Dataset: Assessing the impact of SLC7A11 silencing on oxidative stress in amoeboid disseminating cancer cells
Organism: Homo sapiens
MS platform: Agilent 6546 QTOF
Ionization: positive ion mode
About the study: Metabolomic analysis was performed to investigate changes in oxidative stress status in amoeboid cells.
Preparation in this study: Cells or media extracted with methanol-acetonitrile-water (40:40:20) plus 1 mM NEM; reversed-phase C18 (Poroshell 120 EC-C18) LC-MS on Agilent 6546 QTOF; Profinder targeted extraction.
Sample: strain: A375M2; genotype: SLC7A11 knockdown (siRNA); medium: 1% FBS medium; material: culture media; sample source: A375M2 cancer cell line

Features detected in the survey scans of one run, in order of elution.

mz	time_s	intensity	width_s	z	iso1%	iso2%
239.083	578	1.3e4	14	-	-	-
422.137	578	1.1e4	6	-	-	-
611.480	578	1.0e4	4	-	-	-
561.605	578	9.4e3	11	3	74	-
563.139	578	8.7e3	8	-	-	-
793.206	578	8.1e3	6	-	-	-
669.485	578	7.0e3	4	-	-	-
793.405	578	7.0e3	5	-	-	-
562.007	578	6.6e3	13	-	-	-
665.607	578	6.5e3	6	-	-	-
665.858	578	5.9e3	5	-	-	-
464.170	579	2.6e4	5	-	-	-
243.168	579	2.5e4	10	-	-	-
974.703	579	1.6e4	7	-	-	-
974.499	579	1.6e4	6	-	-	-
561.495	579	1.5e4	10	2	52	-
550.846	579	1.5e4	6	2	73	-
289.086	579	1.5e4	9	-	-	-
383.089	579	1.4e4	11	-	-	-
142.031	579	1.3e4	14	-	-	-
974.300	579	1.3e4	6	1	36	-
974.904	579	1.2e4	6	-	-	-
696.504	579	1.1e4	6	-	-	-
975.101	579	1.0e4	5	-	-	-
564.236	579	1.0e4	9	-	-	-
812.085	579	9.9e3	5	3	145	-
696.364	579	8.3e3	6	-	-	-
424.134	579	8.2e3	9	-	-	-
561.637	579	8.1e3	12	3	61	-
561.820	579	7.0e3	10	-	-	-
815.915	579	6.3e3	5	3	127	-
561.763	579	6.2e3	6	-	-	-
561.665	579	6.0e3	11	3	131	-
561.788	579	5.9e3	6	-	-	-
413.099	580	2.9e4	7	1	19	-
580.162	580	2.3e4	16	1	52	-
289.173	580	2.0e4	11	-	-	-
812.254	580	1.4e4	6	3	78	-
329.078	580	1.3e4	11	-	-	-
696.219	580	1.2e4	5	-	-	-
441.094	580	1.2e4	9	-	-	-
583.483	580	1.0e4	5	-	-	-
561.513	580	8.7e3	9	3	66	-
699.647	580	8.1e3	6	-	-	-
561.643	580	7.9e3	7	3	63	-
561.693	580	7.3e3	6	-	-	-
561.737	580	6.0e3	8	3	134	-
1335.273	581	2.7e4	18	1	54	29
266.136	581	1.9e4	6	-	-	-
593.175	581	1.7e4	7	1	29	-
1165.324	581	1.5e4	12	1	53	30
562.142	581	1.3e4	4	-	-	-
451.211	581	1.2e4	6	-	-	-
571.340	581	1.1e4	6	-	-	-
1319.304	581	1.0e4	17	1	63	43
761.107	581	8.1e3	18	-	-	-
696.649	581	7.8e3	6	-	-	-
215.036	581	7.2e3	20	-	-	-
620.233	581	6.4e3	8	-	-	-
1284.395	581	6.3e3	4	-	-	-
344.119	581	6.1e3	6	-	-	-
264.077	581	6.0e3	9	-	-	-
586.290	581	5.6e3	7	-	-	-
920.666	582	3.6e4	5	-	-	-
920.466	582	2.7e4	5	1	38	-
311.064	582	2.2e4	7	-	-	-
921.067	582	2.2e4	6	-	-	-
770.886	582	2.0e4	4	3	118	-
921.268	582	1.6e4	5	-	-	-
216.121	582	1.3e4	12	-	-	-
1150.333	582	1.2e4	4	2	140	-
1151.082	582	1.2e4	5	-	-	-
920.265	582	1.1e4	5	-	-	-
277.067	582	1.1e4	18	-	-	-
329.147	582	1.1e4	5	-	-	-
708.876	582	1.0e4	5	3	118	-
770.719	582	9.3e3	4	-	-	-
598.136	582	8.8e3	11	-	-	-
723.235	582	8.0e3	16	-	-	-
197.988	582	7.9e3	12	-	-	-
855.246	582	5.7e3	6	-	-	-
593.322	583	3.8e4	6	1	35	-
523.142	583	3.3e4	13	1	28	-
311.155	583	3.1e4	8	-	-	-
605.148	583	3.0e4	13	1	27	-
920.866	583	2.7e4	6	-	-	-
136.074	583	2.7e4	7	-	-	-
732.445	583	2.6e4	5	1	38	-
771.054	583	2.4e4	5	-	-	-
767.224	583	2.1e4	6	3	119	-
709.044	583	1.9e4	5	-	-	-
850.851	583	1.9e4	5	-	-	-
925.262	583	1.8e4	4	-	-	-
1150.580	583	1.7e4	5	-	-	-
925.060	583	1.6e4	6	-	-	-
341.075	583	1.6e4	7	-	-	-
1187.715	583	1.5e4	4	1	73	-
771.387	583	1.5e4	5	-	-	-
850.650	583	1.5e4	7	-	-	-
767.057	583	1.5e4	5	3	197	-
924.862	583	1.4e4	4	-	-	-
661.048	583	1.4e4	4	-	-	-
522.310	583	1.3e4	5	-	-	-
925.465	583	1.2e4	4	-	-	-
657.908	583	1.1e4	5	-	-	-
661.192	583	1.0e4	7	-	-	-
723.221	583	9.8e3	9	-	-	-
658.050	583	9.5e3	4	-	-	-
456.278	583	9.4e3	6	-	-	-
658.194	583	9.2e3	4	-	-	-
159.111	583	9.2e3	4	-	-	-
851.054	583	9.0e3	6	-	-	-
661.333	583	9.0e3	5	-	-	-
924.658	583	8.8e3	4	1	93	-
660.904	583	7.8e3	4	-	-	-
774.554	583	7.6e3	5	3	107	-
709.378	583	7.5e3	5	-	-	-
1062.816	583	7.3e3	4	-	-	-
657.764	583	6.9e3	6	-	-	-
855.044	583	6.2e3	5	-	-	-
1357.249	583	5.9e3	9	-	-	-
608.040	583	5.8e3	5	-	-	-
1181.287	583	5.7e3	18	-	-	-
100.020	584	4.1e4	5	-	-	-
297.085	584	3.7e4	6	-	-	-
605.352	584	3.5e4	4	2	57	-
187.095	584	2.4e4	5	-	-	-
174.184	584	2.4e4	5	-	-	-
253.116	584	1.7e4	8	-	-	-
353.154	584	1.3e4	5	-	-	-
476.303	584	1.2e4	5	-	-	-
350.118	584	1.1e4	5	-	-	-
951.056	584	1.1e4	12	-	-	-
813.040	584	1.1e4	11	-	-	-
341.165	584	1.0e4	5	-	-	-
407.024	584	9.5e3	10	-	-	-
550.179	584	9.4e3	8	-	-	-
247.073	584	8.6e3	16	-	-	-
774.718	584	8.5e3	5	3	99	-
223.069	584	6.3e3	6	-	-	-
928.457	584	6.0e3	5	-	-	-
255.077	584	6.0e3	5	-	-	-
498.154	585	1.7e4	9	1	29	-
746.200	585	1.6e4	6	1	34	-
213.071	585	1.5e4	7	-	-	-
759.123	585	1.4e4	13	1	36	41
802.415	585	1.2e4	5	-	-	-
323.034	585	1.2e4	5	-	-	-
319.043	585	8.6e3	9	-	-	-
277.559	585	7.9e3	17	-	-	-
766.817	585	7.7e3	6	-	-	-
381.586	585	7.3e3	5	-	-	-
930.891	585	6.5e3	4	-	-	-
431.143	585	6.3e3	9	-	-	-
240.121	586	2.0e4	6	-	-	-
781.109	586	1.5e4	12	1	31	-
235.073	586	1.3e4	5	-	-	-
801.265	586	1.2e4	5	-	-	-
701.360	586	9.9e3	9	-	-	-
801.409	586	9.3e3	5	-	-	-
301.062	586	9.2e3	4	-	-	-
1002.767	586	9.1e3	4	-	-	-
934.640	586	9.0e3	4	-	-	-
701.237	586	8.5e3	4	-	-	-
931.081	586	8.2e3	5	-	-	-
802.613	586	8.0e3	4	-	-	-
767.096	586	7.9e3	5	-	-	-
801.553	586	7.8e3	6	-	-	-
894.442	586	7.6e3	6	-	-	-
934.975	586	7.5e3	5	-	-	-
802.216	586	7.0e3	5	-	-	-
801.698	586	6.4e3	4	-	-	-
701.484	586	6.3e3	7	-	-	-
335.129	586	6.1e3	4	-	-	-
337.082	586	5.8e3	7	-	-	-
464.170	587	2.0e4	5	-	-	-
623.431	587	7.4e3	4	-	-	-
335.103	588	4.1e4	7	1	21	-
706.208	588	2.2e4	10	1	33	21
446.159	588	1.2e4	5	-	-	-
230.046	588	1.0e4	17	-	-	-
535.152	588	9.6e3	9	-	-	-
316.976	588	9.6e3	6	-	-	-
882.857	588	9.4e3	4	-	-	-
565.156	588	7.6e3	10	-	-	-
470.090	588	7.2e3	15	-	-	-
882.447	588	7.0e3	5	-	-	-
923.672	588	6.4e3	5	-	-	-
923.470	588	6.2e3	5	-	-	-
1103.069	588	5.9e3	4	-	-	-
769.554	588	5.9e3	4	2	86	-
283.072	589	3.0e4	10	1	18	-
415.117	589	2.2e4	12	-	-	-
169.074	589	1.3e4	4	-	-	-
619.410	589	1.0e4	6	-	-	-
883.050	589	7.1e3	5	-	-	-
897.122	589	7.0e3	4	3	122	-
218.938	589	6.1e3	60	-	-	-
813.053	589	5.8e3	6	-	-	-
882.455	589	5.7e3	6	-	-	-
180.062	590	1.5e4	19	-	-	-
528.273	590	1.2e4	6	-	-	-
215.123	590	1.1e4	10	-	-	-
889.795	590	9.3e3	5	3	84	-
882.650	590	9.1e3	6	-	-	-
671.055	590	6.3e3	5	-	-	-
735.877	590	6.0e3	7	-	-	-
212.087	590	5.9e3	4	-	-	-
775.118	591	1.3e4	11	-	-	-
778.406	591	1.1e4	5	-	-	-
907.970	591	8.2e3	6	-	-	-
778.258	591	8.1e3	6	-	-	-
866.446	591	7.5e3	6	-	-	-
602.812	591	6.2e3	4	2	107	-
678.229	591	6.0e3	9	2	123	-
102.925	592	2.1e4	23	-	-	-
775.262	592	1.4e4	7	-	-	-
495.236	592	1.3e4	5	1	34	-
351.574	592	1.3e4	9	-	-	-
209.126	592	1.2e4	6	-	-	-
678.360	592	1.1e4	6	2	58	-
678.607	592	1.1e4	6	-	-	-
180.928	592	1.1e4	21	-	-	-
775.408	592	1.1e4	6	-	-	-
702.140	592	9.1e3	9	-	-	-
663.192	592	9.0e3	10	-	-	-
196.915	592	8.2e3	65	-	-	-
249.155	592	8.1e3	22	-	-	-
117.930	592	8.0e3	14	-	-	-
778.548	592	7.9e3	5	-	-	-
867.438	592	6.4e3	11	-	-	-
708.157	592	6.4e3	6	-	-	-
878.102	592	6.4e3	10	-	-	-
774.982	592	6.3e3	7	-	-	-
407.222	592	5.7e3	5	-	-	-
116.940	593	1.8e4	22	-	-	-
458.120	593	1.7e4	45	-	-	-
678.482	593	1.3e4	6	-	-	-
300.214	593	1.2e4	5	-	-	-
425.273	593	1.2e4	9	-	-	-
428.825	593	1.2e4	24	-	-	-
775.547	593	8.7e3	6	-	-	-
864.104	593	8.7e3	9	-	-	-
298.868	593	8.2e3	12	-	-	-
904.631	593	6.4e3	6	-	-	-
681.104	593	6.2e3	7	-	-	-
604.168	593	6.0e3	8	-	-	-
413.247	594	1.7e4	6	1	31	-
528.196	594	1.6e4	17	-	-	-
239.123	594	1.2e4	7	-	-	-
863.941	594	1.1e4	5	3	87	-
740.953	594	1.0e4	4	-	-	-
904.140	594	8.9e3	7	3	89	-
343.127	594	8.5e3	5	-	-	-
694.990	594	7.5e3	5	3	99	-
648.339	594	7.2e3	5	-	-	-
1036.526	594	7.2e3	9	-	-	-
351.152	594	6.3e3	5	-	-	-
1036.722	594	6.3e3	5	-	-	-
863.773	594	5.8e3	8	3	143	-
646.183	595	3.6e4	8	1	31	15
740.809	595	1.3e4	6	-	-	-
520.328	595	1.3e4	4	-	-	-
334.219	595	1.1e4	5	-	-	-
740.666	595	9.4e3	6	-	-	-
810.432	595	6.8e3	4	-	-	-
743.805	595	6.3e3	5	-	-	-
648.753	595	6.2e3	7	-	-	-
867.768	595	6.0e3	7	-	-	-
744.093	595	5.8e3	5	-	-	-
1042.474	595	5.6e3	4	2	65	-
100.020	596	3.3e4	6	-	-	-
303.075	596	2.1e4	5	-	-	-
255.078	596	1.2e4	6	-	-	-
225.098	596	1.1e4	6	-	-	-
392.124	596	9.4e3	7	-	-	-
813.041	596	7.5e3	7	-	-	-
1143.343	596	6.8e3	4	-	-	-
564.187	597	3.9e4	5	-	-	-
253.116	597	3.2e4	6	-	-	-
323.035	597	2.0e4	6	1	21	-
498.153	597	1.5e4	6	1	27	-
1121.365	597	1.3e4	5	-	-	-
797.073	597	1.3e4	19	-	-	-
214.926	597	1.2e4	17	-	-	-
627.130	597	1.1e4	18	1	24	-
621.114	597	9.7e3	18	-	-	-
544.160	597	9.5e3	4	-	-	-
803.091	597	7.7e3	6	-	-	-
1159.309	597	7.6e3	4	-	-	-
606.152	597	7.4e3	12	-	-	-
819.056	597	7.3e3	16	-	-	-
152.069	597	7.2e3	6	-	-	-
973.035	597	7.1e3	17	-	-	-
485.150	597	6.5e3	6	-	-	-
309.088	597	5.9e3	4	-	-	-
815.411	598	1.1e4	5	-	-	-
815.213	598	1.1e4	7	-	-	-
114.127	598	9.0e3	5	-	-	-
1018.767	598	7.2e3	4	-	-	-
1019.010	598	6.5e3	4	-	-	-
382.925	599	1.6e4	11	-	-	-
815.614	599	9.3e3	5	-	-	-
284.108	599	6.1e3	6	-	-	-
125.026	600	2.8e4	10	-	-	-
130.085	600	2.3e4	5	-	-	-
366.959	600	2.0e4	9	-	-	-
473.103	600	1.7e4	7	1	32	-
509.213	600	1.6e4	6	-	-	-
209.126	600	1.2e4	5	-	-	-
203.080	600	1.2e4	7	-	-	-
169.016	600	1.0e4	10	-	-	-
388.942	600	1.0e4	9	-	-	-
360.119	600	9.0e3	5	-	-	-
525.171	600	7.6e3	4	-	-	-
413.100	600	7.4e3	5	-	-	-
189.067	600	7.3e3	8	-	-	-
123.011	600	6.4e3	8	-	-	-
625.147	600	6.1e3	5	-	-	-
252.863	600	6.0e3	16	-	-	-
695.115	600	5.6e3	5	-	-	-
321.060	601	3.9e4	7	1	12	-
322.173	601	2.5e4	5	-	-	-
147.111	601	1.8e4	5	-	-	-
465.093	601	1.4e4	5	-	-	-
204.132	601	1.4e4	5	-	-	-
510.993	601	1.3e4	6	-	-	-
284.144	601	1.1e4	5	-	-	-
202.051	601	1.1e4	6	-	-	-
407.223	601	9.6e3	4	-	-	-
519.155	601	9.3e3	5	-	-	-
110.070	601	8.2e3	5	-	-	-
467.086	601	7.1e3	7	-	-	-
185.069	601	5.8e3	5	-	-	-
490.171	602	3.1e4	5	1	28	-
489.013	602	2.5e4	6	-	-	-
593.173	602	2.1e4	6	1	26	-
313.051	602	2.0e4	6	-	-	-
227.101	602	1.8e4	6	-	-	-
157.016	602	1.4e4	10	-	-	-
139.085	602	1.4e4	6	-	-	-
617.139	602	1.2e4	5	-	-	-
247.109	602	1.2e4	5	-	-	-
443.112	602	1.1e4	5	-	-	-
110.059	602	1.1e4	9	-	-	-
267.118	602	9.8e3	8	-	-	-
199.106	602	8.2e3	6	-	-	-
526.959	602	7.8e3	5	-	-	-
609.130	602	7.6e3	4	-	-	-
207.042	602	7.6e3	5	-	-	-
471.111	602	7.5e3	5	-	-	-
153.065	602	6.6e3	5	-	-	-
210.041	602	6.4e3	9	-	-	-
518.290	603	1.4e4	6	-	-	-
416.224	603	1.0e4	4	-	-	-
1146.961	603	9.0e3	5	2	113	-
126.935	603	9.0e3	13	-	-	-
496.309	603	7.7e3	5	-	-	-
539.264	603	7.4e3	5	-	-	-
295.123	603	5.9e3	4	-	-	-
770.630	603	5.7e3	5	-	-	-
361.078	604	2.8e4	8	1	13	-
587.147	604	1.8e4	10	1	37	-
536.141	604	1.6e4	8	-	-	-
412.084	604	1.1e4	9	-	-	-
174.021	604	1.1e4	8	-	-	-
393.972	604	9.7e3	9	-	-	-
176.070	604	8.6e3	8	-	-	-
703.126	604	8.3e3	10	-	-	-
238.022	604	6.2e3	14	-	-	-
538.540	604	5.8e3	8	-	-	-
431.585	605	2.0e4	8	2	39	-
105.043	605	1.8e4	9	-	-	-
218.011	605	1.6e4	8	-	-	-
447.137	605	1.5e4	5	-	-	-
412.611	605	1.3e4	8	2	48	-
868.178	605	1.2e4	8	1	49	28
1022.156	605	1.2e4	8	1	48	44
453.340	605	7.7e3	5	-	-	-
1044.138	605	7.4e3	8	-	-	-
489.119	605	6.2e3	6	-	-	-
182.051	605	5.9e3	15	-	-	-
224.027	606	2.7e4	6	-	-	-
220.933	606	2.1e4	13	-	-	-
862.163	606	1.8e4	8	1	43	28
474.151	606	1.8e4	5	1	29	-
1038.124	606	1.8e4	8	1	37	30
823.214	606	1.8e4	8	-	-	-
425.156	606	1.5e4	7	-	-	-
124.074	606	7.0e3	10	-	-	-
845.196	606	6.2e3	6	-	-	-
496.132	606	6.2e3	5	-	-	-
409.178	606	6.1e3	8	-	-	-
765.743	606	5.6e3	4	3	133	-
158.116	607	4.0e4	6	-	-	-
125.070	607	3.7e4	6	-	-	-
579.233	607	3.5e4	5	1	25	-
868.359	607	2.9e4	7	2	91	-
573.215	607	2.7e4	6	1	33	-
835.368	607	2.6e4	5	1	48	-
